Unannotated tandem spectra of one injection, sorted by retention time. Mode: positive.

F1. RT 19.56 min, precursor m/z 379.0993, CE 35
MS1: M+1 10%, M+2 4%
strong (>30%): 200.975 363.149
medium (5-30%): 219.073 290.975 318.882 320.921
weak (<5%): 172.887 199.083 245.195 248.975 269.186 283.321 307.849 335.171 365.680

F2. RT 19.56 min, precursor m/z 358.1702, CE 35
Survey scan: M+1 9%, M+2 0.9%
strong (>30%): 324.888 342.357 343.033
medium (5-30%): 179.935 198.193 271.083 271.946 288.981 294.287 316.179
weak (<5%): 122.859 225.168 228.174 307.151 315.029

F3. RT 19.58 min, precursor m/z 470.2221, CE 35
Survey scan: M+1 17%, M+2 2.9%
strong (>30%): 424.046
medium (5-30%): 336.029
weak (<5%): 322.250 388.019 405.861

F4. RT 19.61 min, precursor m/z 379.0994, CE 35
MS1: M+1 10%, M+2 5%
strong (>30%): 201.031 219.111 345.102 363.146
medium (5-30%): 130.931 247.104 248.812 265.062 290.991 319.186 321.069 334.795 335.813 337.171 339.882
weak (<5%): 233.217 323.297 361.778

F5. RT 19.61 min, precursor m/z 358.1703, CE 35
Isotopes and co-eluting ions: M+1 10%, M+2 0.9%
strong (>30%): 325.016 341.967 342.763
medium (5-30%): 126.982 257.992 271.120 276.930 289.004 294.202 297.052 306.174 307.160 337.086
weak (<5%): 161.103 161.800 162.971 179.854 198.067 208.765 240.228

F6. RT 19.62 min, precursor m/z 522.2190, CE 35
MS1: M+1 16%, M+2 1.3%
strong (>30%): 182.095
medium (5-30%): 164.924
weak (<5%): 276.103 325.093 342.818 352.198

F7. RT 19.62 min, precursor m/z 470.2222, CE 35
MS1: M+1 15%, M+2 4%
strong (>30%): 424.033
medium (5-30%): 378.009 452.067
weak (<5%): 276.063 342.219 345.863

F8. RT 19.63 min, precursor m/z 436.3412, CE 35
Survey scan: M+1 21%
strong (>30%): 391.227
weak (<5%): 149.044 332.403

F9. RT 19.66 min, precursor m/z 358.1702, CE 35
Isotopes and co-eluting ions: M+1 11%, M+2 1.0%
strong (>30%): 258.811 294.987 340.667
medium (5-30%): 115.003 208.872 294.250
weak (<5%): 277.034 340.053

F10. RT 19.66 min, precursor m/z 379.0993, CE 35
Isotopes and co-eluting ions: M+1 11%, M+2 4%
strong (>30%): 200.951 219.045 363.070
medium (5-30%): 249.126 261.097 275.101 290.926 319.154 320.836 325.212 335.247 337.249 344.893 361.991
weak (<5%): 235.206 246.760 334.336

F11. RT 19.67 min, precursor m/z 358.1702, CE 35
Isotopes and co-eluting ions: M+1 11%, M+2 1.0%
strong (>30%): 324.941 342.921
medium (5-30%): 276.821 288.957 296.949 306.989
weak (<5%): 126.895 162.889 243.073 295.342 324.303 351.115

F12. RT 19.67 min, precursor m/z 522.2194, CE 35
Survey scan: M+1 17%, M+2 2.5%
strong (>30%): 182.056
medium (5-30%): 164.991 324.918 342.839
weak (<5%): 422.127

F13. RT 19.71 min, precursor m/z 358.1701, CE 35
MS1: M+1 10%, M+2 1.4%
strong (>30%): 295.016 340.822
medium (5-30%): 208.972 258.214 258.865 294.329 339.398 340.109
weak (<5%): 114.981 229.276

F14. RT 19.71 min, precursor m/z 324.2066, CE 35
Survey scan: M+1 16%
strong (>30%): 268.121

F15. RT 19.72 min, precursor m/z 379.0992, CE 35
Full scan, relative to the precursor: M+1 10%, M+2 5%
strong (>30%): 335.989
medium (5-30%): 182.033 295.972 307.823
weak (<5%): 129.995

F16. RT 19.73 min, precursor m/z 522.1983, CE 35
strong (>30%): 182.032
medium (5-30%): 165.024 325.176 342.795 512.864
weak (<5%): 487.364 504.000

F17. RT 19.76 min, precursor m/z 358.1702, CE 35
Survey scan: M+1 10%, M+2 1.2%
strong (>30%): 258.860 294.973 340.795
medium (5-30%): 115.020 208.850 340.025
weak (<5%): 150.112 258.245

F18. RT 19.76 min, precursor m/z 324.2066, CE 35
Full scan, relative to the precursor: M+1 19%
strong (>30%): 268.159
weak (<5%): 212.138

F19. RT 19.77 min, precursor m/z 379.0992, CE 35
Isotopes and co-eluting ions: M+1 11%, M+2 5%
strong (>30%): 336.032
medium (5-30%): 218.199 234.127 278.065 334.260 362.234
weak (<5%): 319.671 341.291 361.246

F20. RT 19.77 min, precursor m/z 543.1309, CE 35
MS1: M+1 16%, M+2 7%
strong (>30%): 381.170
medium (5-30%): 276.960 306.995 396.866
weak (<5%): 334.879

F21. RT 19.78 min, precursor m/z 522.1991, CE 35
strong (>30%): 182.090
medium (5-30%): 164.996 324.973 343.032 503.773

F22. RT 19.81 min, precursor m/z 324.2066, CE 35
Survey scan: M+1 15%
strong (>30%): 268.139
weak (<5%): 212.144

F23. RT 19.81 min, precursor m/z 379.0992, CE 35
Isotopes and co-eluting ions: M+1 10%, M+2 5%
strong (>30%): 334.029 335.967 362.072
medium (5-30%): 151.070 234.973 290.205 308.200 343.848 351.015
weak (<5%): 306.950

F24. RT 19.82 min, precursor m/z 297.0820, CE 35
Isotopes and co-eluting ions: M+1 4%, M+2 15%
strong (>30%): 281.109
weak (<5%): 279.180

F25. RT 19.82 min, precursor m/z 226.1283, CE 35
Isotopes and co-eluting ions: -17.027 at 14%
strong (>30%): 209.020
medium (5-30%): 162.869 210.059

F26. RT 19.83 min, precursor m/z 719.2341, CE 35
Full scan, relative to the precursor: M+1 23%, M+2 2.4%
strong (>30%): 549.640

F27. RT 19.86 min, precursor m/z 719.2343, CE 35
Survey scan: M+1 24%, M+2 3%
strong (>30%): 533.237

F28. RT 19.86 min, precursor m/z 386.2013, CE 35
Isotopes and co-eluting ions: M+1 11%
strong (>30%): 281.233 287.211 294.789 340.776 365.980
medium (5-30%): 200.106 268.195 276.831 324.686

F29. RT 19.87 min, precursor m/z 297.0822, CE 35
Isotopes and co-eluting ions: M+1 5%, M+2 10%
strong (>30%): 281.156
weak (<5%): 279.209

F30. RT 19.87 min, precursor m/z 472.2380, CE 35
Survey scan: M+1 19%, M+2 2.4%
strong (>30%): 263.920 292.017 297.256 367.311 367.933 380.365 395.112 426.161 436.447 454.358

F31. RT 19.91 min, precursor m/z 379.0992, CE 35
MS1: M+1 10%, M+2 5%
strong (>30%): 333.195 360.679
medium (5-30%): 144.894 181.065 276.967 285.116 293.264 314.216 315.030 336.169 347.425 361.303

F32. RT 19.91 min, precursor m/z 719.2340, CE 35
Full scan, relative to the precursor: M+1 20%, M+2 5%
strong (>30%): 538.890 542.928

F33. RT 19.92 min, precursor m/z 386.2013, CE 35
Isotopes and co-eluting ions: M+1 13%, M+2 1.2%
strong (>30%): 221.172 223.926 282.229 295.355 298.143 305.939 327.064 328.203 335.163 350.240 368.126 368.830 383.266

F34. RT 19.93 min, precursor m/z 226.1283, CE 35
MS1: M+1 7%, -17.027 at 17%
strong (>30%): 208.966
medium (5-30%): 162.933 208.076 210.021
weak (<5%): 180.094

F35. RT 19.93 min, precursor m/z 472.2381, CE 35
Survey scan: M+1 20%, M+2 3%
strong (>30%): 244.999 368.191 426.188 454.261
medium (5-30%): 277.172 310.201 338.274 367.040 408.252 423.986 424.812

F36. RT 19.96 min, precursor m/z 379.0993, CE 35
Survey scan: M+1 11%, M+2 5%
strong (>30%): 247.025 292.105 361.053
medium (5-30%): 181.903 187.051 289.055 304.032 315.224 318.763 333.005 351.208 356.076

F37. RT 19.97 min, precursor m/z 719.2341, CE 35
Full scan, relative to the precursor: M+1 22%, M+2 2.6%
strong (>30%): 468.086 585.220

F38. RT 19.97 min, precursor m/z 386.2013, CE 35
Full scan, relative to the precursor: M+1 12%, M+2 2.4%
strong (>30%): 281.779 295.162 296.109 357.870 367.923
medium (5-30%): 234.809 244.052 312.326 345.146 350.063 365.771 384.348

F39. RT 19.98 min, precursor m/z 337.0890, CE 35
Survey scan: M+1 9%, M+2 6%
strong (>30%): 175.065 319.177
medium (5-30%): 172.922 205.755 210.190 217.263 240.063 264.966 291.057 292.232 301.255

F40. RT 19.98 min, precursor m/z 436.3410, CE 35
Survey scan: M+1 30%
strong (>30%): 390.204 391.135
weak (<5%): 320.198 415.905

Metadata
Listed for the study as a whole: Petroselinum crispum, blank sample
Mass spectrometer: LTQ-FT (Thermo Fisher Scientific)
Sample: organism: Petroselinum crispum; treatment: cultivation shelf grown, 34S labeled; tissue: shoot; cultivar: Paramount
Data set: LC-MS analysis of parsley
Accession: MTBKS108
